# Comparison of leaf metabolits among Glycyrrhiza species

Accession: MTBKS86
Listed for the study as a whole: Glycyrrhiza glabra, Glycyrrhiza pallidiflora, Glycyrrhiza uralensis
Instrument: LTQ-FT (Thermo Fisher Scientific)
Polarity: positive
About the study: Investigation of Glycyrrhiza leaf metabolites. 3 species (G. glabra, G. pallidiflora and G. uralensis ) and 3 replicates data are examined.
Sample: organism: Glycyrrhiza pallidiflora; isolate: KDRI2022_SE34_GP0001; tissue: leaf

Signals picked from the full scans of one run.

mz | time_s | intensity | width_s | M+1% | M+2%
975.443 | 2118 | 8.5e4 | 5 | - | -
494.243 | 2118 | 7.8e4 | 8 | - | -
449.108 | 2118 | 4.6e4 | 8 | - | -
499.198 | 2118 | 3.8e4 | 8 | - | -
855.269 | 2118 | 3.1e4 | 20 | - | -
557.257 | 2118 | 2.3e4 | 10 | - | -
381.036 | 2118 | 2.0e4 | 43 | - | -
479.119 | 2119 | 8.4e4 | 6 | - | -
229.607 | 2119 | 5.6e4 | 6 | - | -
476.248 | 2119 | 5.3e4 | 4 | - | -
493.135 | 2119 | 2.4e4 | 6 | - | -
667.298 | 2119 | 2.4e4 | 6 | - | -
359.749 | 2119 | 1.9e4 | 21 | - | -
229.611 | 2121 | 4.9e4 | 10 | - | -
916.476 | 2121 | 3.8e4 | 10 | - | -
622.344 | 2121 | 2.7e4 | 20 | - | -
481.189 | 2122 | 6.6e4 | 7 | - | -
535.109 | 2122 | 4.5e4 | 7 | - | -
439.230 | 2122 | 4.1e4 | 9 | - | -
466.265 | 2122 | 4.1e4 | 9 | - | -
567.207 | 2122 | 3.6e4 | 6 | - | -
445.168 | 2122 | 2.4e4 | 6 | - | -
625.344 | 2122 | 2.1e4 | 7 | - | -
612.209 | 2122 | 2.1e4 | 10 | - | -
537.195 | 2123 | 9.6e4 | 7 | - | -
308.001 | 2123 | 8.2e4 | 15 | - | -
751.280 | 2123 | 5.3e4 | 15 | - | -
491.119 | 2123 | 4.5e4 | 13 | - | -
229.613 | 2123 | 4.0e4 | 9 | - | -
440.236 | 2123 | 3.3e4 | 10 | - | -
1101.698 | 2123 | 3.2e4 | 101 | 70 | -
423.223 | 2123 | 3.1e4 | 15 | - | -
559.273 | 2125 | 2.9e4 | 16 | - | -
532.220 | 2125 | 2.2e4 | 6 | - | -
626.375 | 2125 | 2.0e4 | 12 | - | -
824.335 | 2126 | 5.4e4 | 7 | - | -
829.290 | 2126 | 4.0e4 | 6 | - | -
398.076 | 2126 | 3.7e4 | 15 | - | -
627.244 | 2126 | 3.6e4 | 6 | - | -
624.229 | 2126 | 3.0e4 | 9 | - | -
537.291 | 2126 | 3.0e4 | 13 | - | -
693.418 | 2126 | 2.3e4 | 12 | - | -
861.283 | 2128 | 5.3e4 | 7 | 47 | -
543.314 | 2128 | 3.8e4 | 7 | - | -
702.261 | 2128 | 2.4e4 | 8 | - | -
757.423 | 2129 | 5.7e4 | 9 | - | -
549.098 | 2129 | 3.2e4 | 10 | - | -
504.281 | 2129 | 3.2e4 | 10 | - | -
521.333 | 2129 | 3.1e4 | 6 | - | -
509.236 | 2129 | 2.9e4 | 8 | - | -
891.294 | 2129 | 2.0e4 | 8 | - | -
465.234 | 2131 | 1.0e5 | 5 | - | -
779.181 | 2131 | 6.2e4 | 10 | - | -
1047.209 | 2131 | 6.0e4 | 10 | 51 | -
543.082 | 2131 | 4.8e4 | 13 | - | -
482.254 | 2131 | 2.6e4 | 7 | - | -
482.244 | 2131 | 2.6e4 | 6 | - | -
527.109 | 2131 | 2.6e4 | 10 | - | -
487.199 | 2131 | 2.5e4 | 6 | - | -
559.054 | 2131 | 2.3e4 | 5 | - | -
774.450 | 2131 | 2.3e4 | 8 | - | -
418.207 | 2131 | 2.2e4 | 8 | - | -
609.294 | 2131 | 2.1e4 | 33 | - | -
522.161 | 2132 | 7.2e4 | 12 | - | -
275.053 | 2132 | 6.5e4 | 13 | - | -
436.218 | 2132 | 6.5e4 | 14 | - | -
270.097 | 2132 | 4.6e4 | 7 | - | -
650.140 | 2132 | 4.1e4 | 9 | - | -
1031.244 | 2132 | 3.8e4 | 9 | 57 | -
795.103 | 2132 | 2.6e4 | 12 | - | -
398.578 | 2132 | 2.4e4 | 8 | - | -
275.048 | 2132 | 2.2e4 | 7 | - | -
565.119 | 2132 | 2.2e4 | 6 | - | -
445.113 | 2134 | 4.9e4 | 6 | - | -
464.249 | 2134 | 3.6e4 | 11 | - | -
841.423 | 2134 | 2.2e4 | 9 | - | -
549.124 | 2135 | 7.5e4 | 9 | - | -
535.145 | 2135 | 6.1e4 | 8 | - | -
442.264 | 2135 | 5.2e4 | 4 | - | -
692.281 | 2135 | 4.4e4 | 8 | - | -
609.184 | 2135 | 3.4e4 | 6 | 93 | -
733.269 | 2135 | 2.8e4 | 19 | - | -
1119.727 | 2135 | 2.7e4 | 52 | - | -
692.301 | 2135 | 2.6e4 | 4 | - | -
439.229 | 2135 | 2.1e4 | 6 | - | -
862.466 | 2137 | 1.0e5 | 6 | - | -
867.422 | 2137 | 7.4e4 | 8 | - | -
440.236 | 2137 | 7.2e4 | 8 | 26 | -
445.191 | 2137 | 4.4e4 | 8 | - | -
447.221 | 2137 | 3.9e4 | 9 | - | -
423.223 | 2137 | 3.1e4 | 6 | - | -
867.403 | 2137 | 2.1e4 | 6 | - | -
530.260 | 2138 | 7.7e4 | 6 | - | -
481.189 | 2138 | 3.3e4 | 6 | - | -
476.234 | 2138 | 2.7e4 | 8 | - | -
229.611 | 2138 | 2.6e4 | 8 | - | -
525.231 | 2138 | 2.1e4 | 6 | - | -
671.422 | 2140 | 8.3e4 | 8 | - | -
441.173 | 2140 | 8.0e4 | 15 | - | -
308.001 | 2140 | 7.3e4 | 12 | - | -
533.125 | 2140 | 4.4e4 | 11 | - | -
627.299 | 2140 | 4.2e4 | 42 | - | -
379.039 | 2140 | 4.0e4 | 36 | - | -
419.192 | 2140 | 3.2e4 | 17 | - | -
380.032 | 2142 | 8.9e4 | 18 | - | -
915.291 | 2142 | 4.6e4 | 6 | - | -
665.282 | 2142 | 4.3e4 | 9 | - | -
517.265 | 2142 | 3.0e4 | 6 | - | -
626.375 | 2142 | 3.0e4 | 10 | - | -
421.149 | 2143 | 5.2e4 | 7 | - | -
631.331 | 2143 | 5.1e4 | 9 | - | -
591.338 | 2143 | 2.4e4 | 12 | - | -
473.202 | 2143 | 2.0e4 | 7 | - | -
697.336 | 2145 | 3.7e4 | 9 | 108 | -
641.258 | 2146 | 5.5e4 | 8 | - | -
636.302 | 2146 | 5.4e4 | 8 | 43 | -
557.330 | 2146 | 3.6e4 | 5 | - | -
478.229 | 2146 | 2.3e4 | 5 | - | -
772.434 | 2147 | 6.5e4 | 12 | 48 | -
777.389 | 2147 | 6.1e4 | 12 | 42 | -
563.176 | 2147 | 5.8e4 | 12 | 17 | -
543.223 | 2147 | 3.3e4 | 8 | - | -
755.369 | 2147 | 2.9e4 | 15 | 43 | -
755.393 | 2147 | 2.6e4 | 14 | - | -
438.176 | 2147 | 2.5e4 | 8 | - | -
995.353 | 2147 | 2.5e4 | 6 | - | -
474.234 | 2149 | 3.0e4 | 7 | - | -
520.276 | 2150 | 6.2e4 | 8 | 28 | -
457.207 | 2150 | 3.4e4 | 8 | - | -
525.231 | 2152 | 1.0e5 | 8 | 29 | -
669.173 | 2152 | 8.1e4 | 8 | 28 | -
503.249 | 2152 | 8.0e4 | 10 | 28 | -
691.185 | 2152 | 5.3e4 | 8 | - | -
629.315 | 2152 | 3.7e4 | 8 | - | -
607.333 | 2152 | 3.3e4 | 12 | - | -
1337.638 | 2152 | 2.9e4 | 9 | 82 | -
589.322 | 2152 | 2.2e4 | 8 | - | -
380.032 | 2153 | 7.3e4 | 11 | - | -
910.335 | 2153 | 6.6e4 | 10 | 32 | -
915.291 | 2153 | 5.9e4 | 12 | 31 | -
579.135 | 2153 | 4.4e4 | 10 | - | -
481.205 | 2153 | 4.4e4 | 12 | - | -
691.222 | 2153 | 4.1e4 | 8 | - | -
515.213 | 2153 | 3.3e4 | 11 | - | -
525.304 | 2153 | 3.0e4 | 14 | - | -
571.142 | 2153 | 2.3e4 | 10 | - | -
640.318 | 2155 | 7.0e4 | 8 | 40 | -
309.998 | 2155 | 6.2e4 | 29 | - | -
478.265 | 2155 | 6.0e4 | 8 | - | -
645.274 | 2155 | 5.5e4 | 8 | - | -
483.221 | 2155 | 4.8e4 | 11 | - | -
549.140 | 2155 | 3.4e4 | 11 | 38 | -
627.244 | 2155 | 3.0e4 | 21 | - | -
549.104 | 2155 | 2.8e4 | 8 | - | -
461.139 | 2155 | 2.0e4 | 9 | - | -
1105.501 | 2157 | 9.6e4 | 11 | 69 | -
469.205 | 2157 | 6.3e4 | 8 | - | -
491.103 | 2157 | 2.9e4 | 11 | - | -
311.995 | 2157 | 2.5e4 | 26 | - | -
552.769 | 2157 | 2.1e4 | 9 | - | -
236.184 | 2157 | 2.1e4 | 18 | - | -
1249.623 | 2160 | 8.8e4 | 11 | 68 | -
501.195 | 2160 | 7.6e4 | 9 | - | -
1127.563 | 2160 | 5.2e4 | 9 | 58 | -
437.124 | 2160 | 2.0e4 | 16 | - | -
774.450 | 2162 | 9.7e4 | 13 | - | -
757.408 | 2162 | 8.5e4 | 11 | 24 | -
582.219 | 2162 | 5.9e4 | 7 | - | -
779.364 | 2162 | 2.8e4 | 8 | - | -
987.482 | 2164 | 9.6e4 | 9 | 63 | -
380.032 | 2164 | 7.0e4 | 28 | - | -
379.039 | 2164 | 4.0e4 | 26 | - | -
571.312 | 2164 | 2.6e4 | 11 | - | -
606.325 | 2164 | 2.5e4 | 7 | - | -
987.419 | 2164 | 2.3e4 | 7 | - | -
308.001 | 2166 | 6.8e4 | 52 | - | -
686.266 | 2166 | 5.1e4 | 11 | 38 | -
509.164 | 2168 | 9.5e4 | 10 | - | -
487.181 | 2168 | 8.9e4 | 8 | - | -
504.208 | 2168 | 7.1e4 | 8 | 26 | -
533.129 | 2168 | 6.9e4 | 12 | - | -
435.164 | 2168 | 4.7e4 | 4 | - | -
827.444 | 2168 | 4.1e4 | 6 | - | -
593.187 | 2168 | 2.4e4 | 6 | - | -
589.228 | 2169 | 9.9e4 | 7 | - | -
624.266 | 2169 | 3.6e4 | 7 | - | -
359.745 | 2169 | 2.0e4 | 6 | - | -
850.314 | 2169 | 1.9e4 | 7 | - | -
593.151 | 2170 | 6.1e4 | 7 | - | -
629.221 | 2170 | 4.7e4 | 6 | - | -
858.434 | 2170 | 3.2e4 | 10 | - | -
273.112 | 2172 | 6.3e4 | 6 | - | -
631.203 | 2172 | 5.3e4 | 7 | - | -
457.147 | 2172 | 4.8e4 | 6 | - | -
973.439 | 2172 | 4.3e4 | 6 | - | -
503.249 | 2172 | 3.3e4 | 9 | - | -
452.178 | 2172 | 3.2e4 | 7 | - | -
973.478 | 2172 | 2.7e4 | 6 | - | -
435.152 | 2172 | 2.2e4 | 6 | - | -
273.107 | 2172 | 2.1e4 | 6 | - | -
553.192 | 2173 | 5.0e4 | 6 | - | -
1103.564 | 2173 | 4.9e4 | 9 | - | -
1191.581 | 2173 | 3.0e4 | 8 | 57 | -
510.162 | 2175 | 3.8e4 | 9 | - | -
522.273 | 2175 | 3.4e4 | 11 | - | -
379.039 | 2175 | 3.0e4 | 13 | - | -
616.309 | 2177 | 9.2e4 | 11 | - | -
697.826 | 2177 | 8.7e4 | 9 | - | -
697.303 | 2177 | 7.5e4 | 11 | 109 | -
1069.560 | 2177 | 6.9e4 | 9 | - | -
527.228 | 2177 | 6.2e4 | 11 | - | -
1231.612 | 2177 | 5.9e4 | 9 | - | -
708.327 | 2177 | 4.6e4 | 9 | - | -
547.145 | 2177 | 4.2e4 | 11 | - | -
1416.647 | 2177 | 3.2e4 | 9 | - | -
471.220 | 2177 | 3.1e4 | 11 | - | -
487.238 | 2177 | 3.1e4 | 11 | - | -
236.184 | 2177 | 2.6e4 | 28 | - | -
271.188 | 2177 | 2.4e4 | 48 | - | -
263.618 | 2177 | 1.9e4 | 9 | - | -
777.389 | 2180 | 5.6e4 | 12 | 45 | -
755.369 | 2180 | 4.8e4 | 14 | - | -
755.393 | 2180 | 4.2e4 | 10 | - | -
772.434 | 2183 | 6.2e4 | 12 | - | -
556.203 | 2183 | 4.1e4 | 7 | - | -
373.164 | 2183 | 2.8e4 | 15 | - | -
755.204 | 2185 | 9.6e4 | 10 | - | -
740.336 | 2185 | 6.9e4 | 12 | - | -
579.149 | 2185 | 6.1e4 | 7 | - | -
309.998 | 2185 | 5.2e4 | 22 | - | -
420.708 | 2187 | 6.5e4 | 13 | 82 | -
421.201 | 2187 | 5.1e4 | 10 | - | -
863.356 | 2187 | 4.3e4 | 10 | - | -
863.387 | 2187 | 4.2e4 | 15 | - | -
552.224 | 2190 | 8.5e4 | 10 | 22 | -
378.032 | 2190 | 4.1e4 | 29 | - | -
1073.482 | 2192 | 1.0e5 | 6 | - | -
376.029 | 2192 | 7.0e4 | 551 | - | -
466.265 | 2192 | 6.8e4 | 12 | - | -
505.265 | 2192 | 5.9e4 | 6 | - | -
487.254 | 2192 | 4.4e4 | 10 | - | -
525.304 | 2192 | 4.0e4 | 8 | - | -
311.995 | 2192 | 2.0e4 | 22 | - | -
377.042 | 2194 | 5.5e4 | 40 | - | -
441.173 | 2194 | 3.8e4 | 6 | - | -
611.280 | 2194 | 2.4e4 | 11 | - | -
606.325 | 2194 | 2.4e4 | 17 | - | -
571.290 | 2194 | 2.0e4 | 10 | - | -
583.106 | 2195 | 8.1e4 | 6 | - | -
280.562 | 2195 | 4.7e4 | 8 | - | -
280.557 | 2195 | 4.1e4 | 6 | - | -
1045.523 | 2195 | 3.2e4 | 9 | - | -
1081.485 | 2195 | 2.3e4 | 6 | - | -
313.071 | 2195 | 2.2e4 | 6 | - | -
280.565 | 2195 | 2.2e4 | 8 | - | -
1139.389 | 2197 | 2.6e4 | 6 | - | -
557.221 | 2197 | 2.3e4 | 10 | - | -
549.124 | 2197 | 2.2e4 | 7 | - | -
553.096 | 2198 | 6.3e4 | 7 | - | -
379.039 | 2198 | 4.2e4 | 8 | - | -
487.181 | 2198 | 2.3e4 | 7 | - | -
555.148 | 2198 | 2.2e4 | 9 | - | -
1075.570 | 2200 | 4.1e4 | 7 | 58 | -
863.390 | 2200 | 3.9e4 | 8 | - | -
858.435 | 2200 | 3.6e4 | 8 | 43 | -
504.208 | 2200 | 3.5e4 | 7 | - | -
509.164 | 2200 | 3.2e4 | 7 | - | -
811.396 | 2200 | 2.5e4 | 7 | - | -
811.368 | 2200 | 2.4e4 | 4 | - | -
649.363 | 2200 | 2.3e4 | 7 | - | -
811.412 | 2201 | 8.8e4 | 7 | 49 | -
596.198 | 2201 | 8.1e4 | 7 | 21 | -
892.325 | 2201 | 6.3e4 | 8 | 44 | -
897.280 | 2201 | 3.9e4 | 7 | 49 | -
447.129 | 2203 | 4.7e4 | 8 | - | -
601.153 | 2203 | 4.5e4 | 7 | - | -
529.335 | 2203 | 3.5e4 | 7 | - | -
507.353 | 2203 | 3.1e4 | 7 | - | -
579.149 | 2203 | 2.3e4 | 7 | - | -
380.032 | 2204 | 7.6e4 | 10 | - | -
378.025 | 2204 | 5.8e4 | 690 | 19 | 41
1247.608 | 2204 | 5.1e4 | 7 | 57 | -
959.523 | 2204 | 2.6e4 | 7 | - | -
273.573 | 2205 | 7.4e4 | 8 | 22 | -
988.514 | 2205 | 6.2e4 | 8 | 52 | -
1155.419 | 2205 | 4.6e4 | 8 | 96 | -
569.105 | 2205 | 4.1e4 | 7 | - | -
624.307 | 2205 | 4.1e4 | 7 | 62 | -
953.476 | 2205 | 3.3e4 | 7 | 60 | -
993.469 | 2205 | 2.9e4 | 7 | - | -
299.092 | 2207 | 8.4e4 | 7 | - | -
273.570 | 2207 | 4.7e4 | 5 | - | -
274.074 | 2207 | 3.5e4 | 7 | - | -
269.080 | 2207 | 3.2e4 | 9 | - | -
1093.206 | 2207 | 2.5e4 | 5 | - | -
299.085 | 2207 | 2.3e4 | 7 | - | -
273.563 | 2207 | 2.3e4 | 5 | - | -
273.575 | 2208 | 6.5e4 | 8 | 25 | -
273.576 | 2208 | 4.7e4 | 8 | 35 | -
1085.256 | 2208 | 4.6e4 | 7 | - | -
534.161 | 2208 | 4.1e4 | 7 | - | -
1063.198 | 2208 | 3.8e4 | 7 | - | -
258.562 | 2209 | 8.7e4 | 8 | - | -
1125.410 | 2209 | 7.8e4 | 11 | 72 | -
258.567 | 2209 | 7.8e4 | 5 | 22 | -
1055.245 | 2209 | 7.1e4 | 7 | 57 | -
269.081 | 2209 | 6.6e4 | 7 | - | -
308.001 | 2209 | 6.6e4 | 14 | - | -
258.565 | 2209 | 3.2e4 | 9 | - | -
258.561 | 2209 | 2.6e4 | 9 | - | -
258.559 | 2209 | 2.4e4 | 8 | - | -
269.076 | 2209 | 1.9e4 | 8 | - | -
259.069 | 2211 | 4.0e4 | 8 | - | -
539.097 | 2211 | 3.6e4 | 7 | 43 | -
258.570 | 2211 | 3.4e4 | 7 | 51 | -
1393.665 | 2211 | 2.8e4 | 7 | 79 | -
843.439 | 2212 | 4.9e4 | 9 | 36 | -
567.338 | 2212 | 3.6e4 | 9 | - | -
1103.565 | 2212 | 2.7e4 | 7 | - | -
701.243 | 2212 | 2.6e4 | 7 | - | -
697.838 | 2212 | 2.6e4 | 7 | - | -
825.429 | 2213 | 5.1e4 | 9 | - | -
617.352 | 2213 | 4.6e4 | 9 | - | -
501.173 | 2213 | 3.7e4 | 7 | - | -
621.349 | 2213 | 2.6e4 | 24 | - | -
639.165 | 2213 | 2.4e4 | 5 | - | -
661.174 | 2213 | 2.2e4 | 7 | - | -
531.150 | 2213 | 2.0e4 | 11 | - | -
589.322 | 2215 | 8.3e4 | 12 | 23 | -
380.032 | 2215 | 7.0e4 | 13 | - | -
496.218 | 2215 | 5.4e4 | 7 | - | -
611.280 | 2215 | 3.5e4 | 7 | 50 | -
606.324 | 2215 | 2.4e4 | 8 | - | -
317.138 | 2215 | 2.2e4 | 9 | - | -
571.312 | 2216 | 8.1e4 | 10 | 30 | -
553.301 | 2216 | 4.5e4 | 11 | - | -
309.999 | 2216 | 4.2e4 | 12 | - | -
1029.491 | 2216 | 3.6e4 | 8 | - | -
1063.307 | 2216 | 3.2e4 | 7 | - | -
521.159 | 2216 | 2.9e4 | 8 | - | -
1129.440 | 2216 | 2.3e4 | 8 | - | -
521.147 | 2218 | 5.8e4 | 11 | 27 | -
538.173 | 2218 | 5.7e4 | 11 | 21 | -
1058.352 | 2218 | 3.9e4 | 7 | - | -
543.128 | 2218 | 2.9e4 | 10 | - | -
643.201 | 2220 | 7.9e4 | 9 | 32 | -
638.245 | 2220 | 5.8e4 | 9 | 33 | -
1067.544 | 2220 | 5.3e4 | 7 | - | -
483.220 | 2220 | 3.4e4 | 7 | - | -
271.188 | 2220 | 2.3e4 | 26 | - | -
923.501 | 2222 | 2.0e4 | 6 | - | -
1231.512 | 2223 | 3.2e4 | 9 | 57 | -
610.374 | 2223 | 2.7e4 | 14 | - | -
418.207 | 2225 | 9.3e4 | 8 | 30 | -
1231.574 | 2225 | 2.9e4 | 9 | - | -
892.325 | 2225 | 2.8e4 | 8 | - | -
609.293 | 2225 | 2.6e4 | 12 | - | -
311.995 | 2225 | 2.3e4 | 19 | - | -
825.428 | 2226 | 6.1e4 | 9 | 48 | -
615.310 | 2226 | 2.8e4 | 8 | - | -
610.356 | 2226 | 2.7e4 | 5 | - | -
615.326 | 2226 | 2.1e4 | 6 | - | -
235.181 | 2228 | 9.8e4 | 5 | - | -
531.351 | 2228 | 4.6e4 | 11 | - | -
509.369 | 2229 | 7.7e4 | 9 | 33 | -
566.187 | 2230 | 7.3e4 | 6 | - | -
549.161 | 2230 | 6.2e4 | 8 | 38 | -
451.320 | 2230 | 4.4e4 | 6 | - | -
571.142 | 2230 | 3.8e4 | 6 | - | -
592.297 | 2230 | 2.6e4 | 8 | - | -
539.116 | 2230 | 2.0e4 | 8 | - | -
308.001 | 2232 | 7.0e4 | 44 | - | -
486.197 | 2232 | 3.0e4 | 7 | - | -
380.032 | 2234 | 7.1e4 | 16 | - | -
589.322 | 2234 | 6.8e4 | 9 | - | -
807.402 | 2234 | 5.4e4 | 10 | 30 | -
807.375 | 2234 | 4.7e4 | 10 | 34 | -
847.362 | 2234 | 4.0e4 | 12 | 41 | -
1089.585 | 2234 | 3.4e4 | 13 | 85 | -
464.212 | 2234 | 2.7e4 | 8 | - | -
336.148 | 2234 | 2.2e4 | 7 | - | -
607.333 | 2234 | 2.0e4 | 12 | - | -
469.331 | 2236 | 7.1e4 | 9 | 35 | -
645.364 | 2236 | 5.8e4 | 8 | 37 | -
842.408 | 2236 | 5.1e4 | 10 | 52 | -
842.437 | 2236 | 5.1e4 | 10 | 51 | -
847.392 | 2236 | 4.6e4 | 10 | 49 | -
451.307 | 2236 | 3.9e4 | 9 | - | -
547.125 | 2239 | 6.5e4 | 11 | 30 | 67
547.137 | 2239 | 4.9e4 | 10 | 31 | 21
986.497 | 2239 | 3.1e4 | 6 | - | -
797.470 | 2239 | 2.2e4 | 6 | - | -
675.407 | 2241 | 4.2e4 | 9 | - | -
1019.514 | 2242 | 4.3e4 | 9 | 137 | -
1253.595 | 2245 | 8.8e4 | 14 | 66 | -
1231.665 | 2245 | 8.1e4 | 11 | 72 | -
923.501 | 2245 | 8.1e4 | 14 | - | -
1085.554 | 2245 | 5.2e4 | 14 | 82 | -
507.353 | 2245 | 3.3e4 | 12 | - | -
529.335 | 2245 | 3.1e4 | 15 | - | -
